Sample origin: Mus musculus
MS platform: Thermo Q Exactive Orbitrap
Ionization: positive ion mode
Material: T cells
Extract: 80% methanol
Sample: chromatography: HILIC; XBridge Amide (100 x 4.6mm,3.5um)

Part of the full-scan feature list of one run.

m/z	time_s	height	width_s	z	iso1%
662.4736	737	3.0e5	39	-	-
104.9993	737	2.1e5	15	-	-
686.9985	737	2.0e5	23	-	-
136.0061	737	1.9e5	71	-	-
64.0098	737	1.6e5	43	-	-
257.0370	737	8.9e4	13	-	-
90.9766	738	3.2e5	49	-	-
703.4744	738	2.8e5	36	-	-
435.9864	738	2.4e5	53	-	-
351.0298	738	2.0e5	56	-	-
792.9618	738	1.6e5	18	-	-
751.9597	738	1.5e5	46	-	-
555.9668	740	1.6e5	11	-	-
117.1022	740	1.1e5	182	-	-
126.0545	740	9.1e4	15	-	-
268.9745	741	3.0e5	57	-	-
350.9659	741	1.5e5	7	-	-
492.9425	741	1.4e5	62	-	-
132.0031	741	8.7e4	11	-	-
490.9630	743	4.5e5	64	-	-
867.9813	743	3.4e5	43	-	-
187.0234	743	3.1e5	31	-	-
328.9535	743	2.9e5	64	-	-
780.9811	743	2.7e5	26	-	-
105.0043	743	2.3e5	26	-	-
104.9792	743	2.3e5	8	-	-
186.9738	743	1.8e5	43	-	-
540.9718	743	1.6e5	48	-	-
868.9549	743	1.6e5	54	-	-
68.9958	743	1.2e5	39	-	-
569.9685	743	1.2e5	15	-	-
410.9394	743	1.2e5	7	-	-
351.0745	743	1.0e5	39	-	-
105.0542	743	8.4e4	10	-	-
545.0178	745	5.4e5	59	-	-
229.0252	745	4.3e5	61	-	-
326.0560	745	4.1e5	26	-	-
390.9937	745	3.5e5	59	-	-
354.0085	745	2.2e5	41	-	-
166.0167	745	1.8e5	49	-	-
164.0916	745	1.3e5	13	-	-
104.9634	745	1.2e5	16	-	-
128.9482	745	1.0e5	13	-	-
185.1152	745	9.4e4	16	-	-
64.0022	745	9.0e4	16	-	-
351.0190	746	5.6e5	57	-	-
627.0195	746	3.5e5	49	-	-
825.9773	746	3.4e5	31	-	-
664.9962	746	2.7e5	52	-	-
580.4707	746	2.6e5	44	-	-
539.4702	746	2.3e5	28	-	-
515.0387	746	2.1e5	33	-	-
755.9536	746	2.1e5	28	-	-
644.9300	746	1.8e5	13	-	-
773.9971	746	1.4e5	25	-	-
740.4814	746	1.2e5	36	-	-
169.9800	746	1.1e5	8	-	-
574.9627	746	1.1e5	31	-	-
656.9661	746	1.1e5	16	-	-
458.9698	746	1.1e5	23	-	-
64.0297	746	9.8e4	11	-	-
704.9511	748	4.8e5	39	-	-
895.9990	748	3.9e5	26	-	-
621.4717	748	3.5e5	34	-	-
433.0288	748	3.4e5	56	-	-
654.9675	748	2.6e5	39	-	-
625.9844	748	2.5e5	21	-	-
528.4794	748	2.0e5	20	-	-
728.0001	748	2.0e5	20	-	-
504.0778	748	2.0e5	53	-	-
896.5004	748	2.0e5	30	-	-
168.1471	748	1.9e5	39	-	-
808.9358	748	1.9e5	54	-	-
721.0161	748	1.8e5	21	-	-
247.0163	748	1.7e5	43	-	-
726.9327	748	1.5e5	34	-	-
177.0691	748	1.2e5	69	-	-
130.0498	748	1.1e5	28	-	-
187.0450	750	4.8e5	69	-	-
474.0055	750	4.1e5	23	-	-
572.9653	750	3.2e5	64	-	-
709.0217	750	2.5e5	33	-	-
300.0120	750	2.4e5	48	-	-
186.9757	750	2.4e5	31	-	-
84.5564	750	2.2e5	31	-	-
707.9872	750	1.6e5	15	-	-
284.0090	750	1.5e5	59	-	-
105.1022	750	1.4e5	20	-	-
842.9745	750	1.4e5	16	-	-
130.9577	750	1.2e5	16	-	-
818.9723	750	1.1e5	31	-	-
187.0073	751	4.8e5	15	-	-
854.9981	751	4.7e5	28	-	-
65.0129	751	4.2e5	54	-	-
67.2484	751	3.7e5	64	-	-
472.9967	751	3.5e5	51	-	-
609.9928	751	3.2e5	20	-	-
104.9797	751	3.0e5	16	-	-
146.0248	751	2.8e5	71	-	-
146.0128	751	2.7e5	39	-	-
